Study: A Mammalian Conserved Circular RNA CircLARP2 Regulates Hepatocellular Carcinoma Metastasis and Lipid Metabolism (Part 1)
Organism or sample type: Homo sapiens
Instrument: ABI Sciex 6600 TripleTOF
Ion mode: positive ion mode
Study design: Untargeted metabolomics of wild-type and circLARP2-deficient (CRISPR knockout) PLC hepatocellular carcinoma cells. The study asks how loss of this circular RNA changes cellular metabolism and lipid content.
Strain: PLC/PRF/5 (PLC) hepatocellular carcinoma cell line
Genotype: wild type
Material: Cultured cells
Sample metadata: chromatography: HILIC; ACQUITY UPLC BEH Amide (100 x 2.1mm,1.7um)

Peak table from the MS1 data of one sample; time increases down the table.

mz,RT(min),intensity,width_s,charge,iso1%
644.931,5.48,1.8e4,5,1,19
972.939,5.48,9.0e3,7,-,-
714.950,5.48,8.5e3,6,-,-
344.981,5.48,4.4e3,4,-,-
715.458,5.48,3.2e3,5,-,-
450.978,5.48,3.2e3,7,-,-
891.933,5.48,3.1e3,5,1,53
508.984,5.48,3.0e3,5,-,-
660.962,5.48,2.9e3,7,-,-
742.964,5.48,2.9e3,6,-,-
468.945,5.48,2.8e3,4,-,-
592.449,5.48,2.8e3,5,-,-
1095.943,5.48,2.8e3,5,-,-
1013.943,5.48,2.6e3,5,-,-
751.958,5.48,2.6e3,5,-,-
539.467,5.48,2.6e3,6,-,-
669.960,5.48,2.4e3,5,-,-
874.960,5.48,2.4e3,9,-,-
808.935,5.49,1.8e4,6,1,21
144.984,5.49,1.6e4,11,-,-
632.950,5.49,1.1e4,5,1,11
496.956,5.49,8.9e3,5,-,-
673.948,5.49,7.6e3,6,2,41
550.946,5.49,7.5e3,6,-,-
685.932,5.49,6.7e3,3,-,-
226.042,5.49,6.1e3,10,-,-
832.896,5.49,5.5e3,4,-,-
414.953,5.49,5.5e3,5,-,-
546.954,5.49,4.6e3,5,-,-
554.940,5.49,4.5e3,8,-,-
767.936,5.49,4.5e3,4,-,-
472.936,5.49,4.3e3,5,-,-
633.453,5.49,4.0e3,5,-,-
849.938,5.49,3.7e3,5,2,63
301.141,5.49,3.2e3,9,-,-
628.953,5.49,3.2e3,6,-,-
931.944,5.49,3.0e3,5,-,-
123.055,5.49,2.9e3,12,-,-
262.979,5.49,2.8e3,10,-,-
540.969,5.49,2.7e3,14,-,-
697.911,5.49,2.7e3,3,-,-
464.949,5.49,2.7e3,5,-,-
300.945,5.49,2.6e3,4,-,-
861.920,5.49,2.5e3,4,-,-
820.921,5.49,2.5e3,3,-,-
62.981,5.49,2.5e3,8,-,-
192.100,5.50,2.2e4,4,-,-
562.926,5.50,1.5e4,5,1,12
480.922,5.50,1.1e4,6,-,-
250.948,5.50,8.9e3,7,-,-
398.920,5.50,8.6e3,5,-,-
332.951,5.50,7.4e3,5,-,-
316.920,5.50,7.1e3,6,-,-
308.932,5.50,5.8e3,6,-,-
668.889,5.50,4.7e3,4,-,-
144.047,5.50,4.5e3,18,-,-
603.928,5.50,4.5e3,3,-,-
750.891,5.50,4.2e3,5,-,-
266.113,5.50,3.9e3,14,-,-
914.900,5.50,3.0e3,4,-,-
291.103,5.50,2.9e3,5,-,-
996.901,5.50,2.6e3,4,-,-
438.912,5.50,2.5e3,3,-,-
520.914,5.50,2.4e3,4,-,-
192.098,5.51,1.9e4,6,-,-
208.073,5.51,1.0e4,4,-,-
122.070,5.51,7.8e3,10,-,-
144.926,5.51,7.1e3,6,-,-
170.117,5.51,5.7e3,7,-,-
120.101,5.51,4.8e3,17,-,-
255.095,5.51,2.8e3,9,-,-
153.990,5.51,2.7e3,4,-,-
242.960,5.51,2.4e3,6,-,-
313.996,5.53,1.3e4,2,-,-
340.033,5.53,1.1e4,3,-,-
626.038,5.53,9.1e3,4,-,-
485.988,5.53,7.5e3,3,-,-
708.037,5.53,4.9e3,3,-,-
420.983,5.53,4.7e3,3,-,-
347.021,5.53,3.8e3,2,-,-
360.962,5.53,3.1e3,3,-,-
321.984,5.54,2.2e4,3,-,-
462.032,5.54,2.0e4,4,-,-
256.013,5.54,1.7e4,4,-,-
660.135,5.54,1.6e4,3,-,-
216.020,5.54,1.2e4,3,-,-
520.082,5.54,1.1e4,4,-,-
438.076,5.54,1.0e4,3,-,-
149.992,5.54,8.7e3,4,-,-
409.051,5.54,8.2e3,2,-,-
338.980,5.54,6.8e3,4,-,-
676.108,5.54,4.8e3,2,-,-
742.146,5.54,4.7e3,4,-,-
279.974,5.54,4.1e3,4,-,-
225.120,5.54,3.4e3,4,-,-
372.049,5.55,1.7e4,3,-,-
368.008,5.55,1.2e4,4,-,-
479.037,5.55,1.1e4,2,-,-
414.068,5.55,6.0e3,3,-,-
389.989,5.55,5.2e3,4,-,-
97.027,5.55,4.6e3,4,-,-
636.126,5.55,4.4e3,2,-,-
174.010,5.55,4.1e3,4,-,-
478.071,5.55,3.9e3,3,-,-
119.010,5.55,3.5e3,4,-,-
278.959,5.55,3.3e3,4,-,-
502.029,5.55,3.1e3,4,-,-
261.020,5.55,3.1e3,4,-,-
589.098,5.55,2.7e3,4,-,-
551.145,5.56,2.1e4,4,1,18
662.176,5.56,1.5e4,2,1,20
396.067,5.56,1.2e4,3,-,-
773.205,5.56,7.4e3,2,-,-
507.097,5.56,7.3e3,3,-,-
618.127,5.56,5.4e3,3,-,-
302.062,5.56,5.2e3,4,-,-
591.130,5.56,4.6e3,4,-,-
86.059,5.56,4.2e3,6,-,-
246.051,5.56,4.0e3,4,-,-
702.156,5.56,3.9e3,4,-,-
567.115,5.56,2.4e3,4,-,-
369.071,5.58,8.4e3,6,1,15
410.028,5.58,7.6e3,3,-,-
420.076,5.58,5.5e3,4,-,-
541.095,5.58,5.4e3,5,-,-
376.112,5.58,4.3e3,3,-,-
393.032,5.58,4.3e3,7,-,-
504.059,5.58,4.2e3,4,-,-
531.104,5.58,3.8e3,4,-,-
633.150,5.58,3.2e3,3,-,-
330.136,5.58,3.1e3,8,-,-
514.085,5.58,3.1e3,5,-,-
657.106,5.58,2.4e3,3,-,-
388.048,5.59,8.9e3,3,1,18
563.078,5.59,7.5e3,3,-,-
499.114,5.59,6.6e3,5,-,-
716.128,5.59,4.0e3,4,-,-
303.041,5.59,3.8e3,5,-,-
546.083,5.59,3.7e3,6,1,27
675.169,5.59,3.1e3,5,-,-
573.128,5.59,2.6e3,3,-,-
192.013,5.60,1.9e4,8,1,9
131.672,5.60,1.3e4,6,-,-
232.168,5.60,1.1e4,27,-,-
613.205,5.60,7.0e3,4,1,32
504.121,5.60,6.9e3,5,-,-
717.192,5.60,5.5e3,5,1,24
722.292,5.60,5.2e3,3,-,-
153.586,5.60,3.7e3,7,-,-
615.145,5.60,2.7e3,5,-,-
766.256,5.60,2.4e3,5,1,56
547.262,5.61,1.1e4,5,1,19
700.312,5.61,9.3e3,5,1,24
323.081,5.61,9.2e3,5,-,-
957.267,5.61,8.9e3,5,1,39
678.334,5.61,8.4e3,5,1,37
1094.340,5.61,6.7e3,4,1,51
411.091,5.61,6.0e3,5,-,-
115.050,5.61,5.7e3,6,-,-
695.214,5.61,4.8e3,3,-,-
657.171,5.61,4.6e3,5,-,-
870.241,5.61,3.8e3,5,-,-
525.284,5.61,3.7e3,5,-,-
744.278,5.61,3.3e3,4,-,-
466.160,5.61,2.7e3,5,-,-
1110.315,5.61,2.5e3,4,-,-
558.253,5.61,2.3e3,3,-,-
114.065,5.62,2.2e4,6,1,7
804.214,5.62,2.2e4,5,1,30
289.097,5.62,1.8e4,7,1,16
652.166,5.62,7.0e3,6,-,-
820.188,5.62,4.5e3,6,-,-
87.054,5.62,3.9e3,3,-,-
667.141,5.62,3.6e3,5,-,-
741.149,5.62,2.8e3,5,-,-
764.699,5.62,2.6e3,4,-,-
633.215,5.62,2.3e3,3,-,-
569.250,5.63,9.8e3,3,-,-
172.031,5.63,3.4e3,6,-,-
194.012,5.63,3.1e3,5,-,-
152.021,5.64,9.2e3,8,-,-
809.396,5.64,4.4e3,5,1,27
831.385,5.64,3.8e3,5,-,-
135.633,5.64,3.5e3,7,-,-
258.042,5.66,8.7e3,7,-,-
315.072,5.66,6.2e3,3,-,-
435.054,5.66,4.9e3,6,1,26
280.024,5.66,3.1e3,4,-,-
186.995,5.67,1.9e4,5,-,-
268.997,5.67,1.8e4,5,-,-
198.021,5.67,7.7e3,7,-,-
490.195,5.67,6.9e3,4,-,-
162.023,5.67,6.8e3,3,-,-
158.117,5.67,4.5e3,7,-,-
226.986,5.67,2.7e3,4,-,-
128.953,5.68,1.7e4,4,-,-
498.246,5.68,4.3e3,3,-,-
339.061,5.68,3.0e3,4,-,-
140.041,5.69,6.3e3,5,-,-
295.097,5.69,5.0e3,5,-,-
